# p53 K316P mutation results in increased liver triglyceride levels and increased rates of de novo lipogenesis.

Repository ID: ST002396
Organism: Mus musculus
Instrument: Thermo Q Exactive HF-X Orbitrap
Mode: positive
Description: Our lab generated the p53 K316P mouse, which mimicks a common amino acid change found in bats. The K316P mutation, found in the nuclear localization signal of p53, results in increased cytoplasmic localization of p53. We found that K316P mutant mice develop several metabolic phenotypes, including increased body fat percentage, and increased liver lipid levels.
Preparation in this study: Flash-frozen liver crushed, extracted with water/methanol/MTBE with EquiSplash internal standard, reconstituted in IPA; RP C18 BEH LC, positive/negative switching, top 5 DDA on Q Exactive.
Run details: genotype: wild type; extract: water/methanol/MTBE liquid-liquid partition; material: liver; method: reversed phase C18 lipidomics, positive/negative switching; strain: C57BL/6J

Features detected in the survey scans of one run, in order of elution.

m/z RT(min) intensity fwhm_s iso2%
720.5537 10.08 6.4e7 8 11
1528.0542 10.08 4.0e7 6 44
778.5382 10.08 3.1e7 6 -
716.5221 10.10 6.7e8 8 11
575.5032 10.10 5.7e8 8 10
1458.0535 10.10 1.9e8 6 43
753.6130 10.10 1.6e8 8 13
1432.0383 10.10 1.2e8 6 40
1580.1672 10.10 1.1e8 6 58
1527.1195 10.10 7.7e7 8 -
1483.0569 10.10 3.7e7 10 -
1530.1530 10.10 3.3e7 8 40
796.5844 10.12 1.2e9 6 14
742.5379 10.12 6.6e8 8 13
601.5190 10.12 4.3e8 8 -
746.5694 10.12 2.5e8 6 12
1484.0679 10.12 1.0e8 6 37
822.6000 10.12 6.5e7 8 14
682.5397 10.12 4.3e7 6 10
513.5371 10.12 4.3e7 8 -
1556.1695 10.12 4.3e7 8 43
1554.0695 10.12 3.2e7 9 34
1509.0733 10.14 3.6e7 8 24
806.5686 10.16 8.5e7 16 -
717.5895 10.16 4.3e7 6 -
794.6059 10.18 5.6e8 6 -
768.5899 10.18 4.2e8 6 13
629.5504 10.18 3.2e8 6 11
889.5802 10.18 3.3e7 6 20
820.6215 10.18 3.1e7 6 -
906.6062 10.18 2.8e7 6 -
860.6162 10.20 3.5e8 6 17
1618.1786 10.22 1.6e8 8 51
1592.1638 10.22 6.8e7 9 -
1628.2012 10.22 6.2e7 5 74
1694.2117 10.22 5.0e7 6 58
1604.1920 10.22 3.5e7 5 -
1600.1335 10.22 2.8e7 6 -
834.6009 10.25 1.0e10 8 16
1668.1951 10.25 1.2e9 6 57
1576.1337 10.25 3.3e7 8 -
772.5849 10.27 7.0e8 9 13
1606.1801 10.27 1.9e8 6 51
1644.1954 10.27 1.0e8 8 54
856.5827 10.27 7.9e7 13 -
768.5529 10.29 9.4e7 8 13
1558.1210 10.31 5.0e7 5 55
724.5276 10.33 3.2e8 6 11
754.5380 10.33 1.3e8 6 -
750.5435 10.33 1.3e8 5 13
613.5191 10.33 7.4e7 6 12
583.5087 10.33 3.8e7 6 -
744.5903 10.35 1.3e8 6 11
770.6056 10.35 7.6e7 6 -
663.4539 10.38 6.2e8 5 12
764.5741 10.38 1.4e8 5 18
607.3914 10.38 1.2e8 5 10
551.3288 10.38 5.1e7 5 -
641.5142 10.38 4.6e7 5 9
658.5409 10.38 4.4e7 5 11
495.2661 10.38 3.5e7 5 -
820.5837 10.38 3.5e7 8 -
828.6118 10.40 1.2e8 5 14
854.6272 10.40 6.3e7 5 -
337.2737 10.40 3.4e7 6 -
799.6043 10.42 7.3e7 11 -
818.5693 10.42 6.9e7 5 -
814.5345 10.42 3.5e7 4 -
573.4880 10.42 3.3e7 5 -
734.5696 10.44 1.8e9 6 11
792.5542 10.44 1.2e9 5 14
651.5350 10.44 4.9e8 6 12
1584.1015 10.44 1.6e8 5 60
838.6229 10.44 9.1e7 8 -
1552.1332 10.44 8.1e7 8 54
1468.1326 10.44 7.8e7 6 42
1526.1166 10.44 4.9e7 6 56
1544.1648 10.46 5.1e8 6 -
1494.1485 10.46 2.3e8 8 47
1602.1486 10.46 1.9e8 6 54
1646.2103 10.46 8.6e7 6 48
810.6010 10.48 1.1e10 9 15
1620.1958 10.48 1.5e9 7 56
1570.1799 10.50 1.6e9 8 -
1520.1640 10.50 4.6e8 8 48
760.5852 10.52 4.8e9 12 12
832.5829 10.55 5.6e7 15 -
813.6139 10.57 4.1e8 12 -
1546.1761 10.57 2.9e8 13 45
731.6062 10.57 2.3e8 5 14
617.5140 10.57 9.9e7 5 -
634.5406 10.57 8.2e7 5 -
337.2736 10.57 6.9e7 5 -
599.5035 10.57 6.1e7 5 -
1596.1950 10.59 4.5e8 6 89
808.5833 10.59 8.0e7 6 -
1518.2066 10.59 3.5e7 4 -
848.6160 10.61 5.7e7 6 -
786.6009 10.63 1.4e10 8 14
1572.1960 10.63 2.9e9 6 51
